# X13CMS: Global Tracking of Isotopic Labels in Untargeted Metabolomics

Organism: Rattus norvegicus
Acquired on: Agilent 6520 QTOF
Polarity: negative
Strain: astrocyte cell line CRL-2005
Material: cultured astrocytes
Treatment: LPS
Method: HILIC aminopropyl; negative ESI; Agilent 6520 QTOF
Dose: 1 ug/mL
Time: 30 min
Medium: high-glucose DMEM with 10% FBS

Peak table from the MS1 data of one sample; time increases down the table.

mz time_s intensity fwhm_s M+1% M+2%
1527.998 936 2.6e3 8 - -
198.059 936 2.5e3 12 - -
1536.015 936 2.5e3 12 - -
1389.501 936 2.4e3 23 - -
1167.527 936 2.3e3 9 - -
1248.022 937 6.7e3 100 60 -
881.034 937 6.0e3 139 - -
1207.532 937 5.5e3 92 - -
1305.986 937 4.7e3 146 95 -
1290.020 937 4.6e3 106 - -
1096.016 937 4.6e3 105 - -
1510.993 937 3.3e3 98 - -
1096.516 937 2.8e3 52 - -
1391.005 937 2.8e3 36 - -
1342.003 937 2.6e3 41 - -
1281.679 937 2.3e3 8 - -
117.975 937 2.3e3 13 - -
1196.007 938 5.6e3 116 - -
1484.003 938 2.4e3 50 - -
1558.993 938 2.3e3 11 - -
1318.008 938 5.5e3 115 - -
963.031 938 4.7e3 120 - -
1400.005 938 3.8e3 111 - -
1003.524 938 3.0e3 61 - -
843.973 938 2.8e3 11 - -
1137.519 938 2.4e3 20 - -
1031.514 939 8.1e3 106 - -
1293.982 939 4.6e3 147 - -
1248.530 939 4.4e3 99 - -
668.974 939 4.3e3 60 - -
1312.985 939 3.5e3 136 70 -
991.014 940 8.5e3 108 - -
1072.515 940 8.1e3 100 - -
1236.514 940 5.0e3 97 99 -
337.233 940 3.7e3 225 - -
1494.015 940 3.4e3 81 - -
263.065 940 2.8e3 13 - -
1491.997 940 2.5e3 19 - -
1459.988 940 2.5e3 42 - -
1675.992 940 2.5e3 9 - -
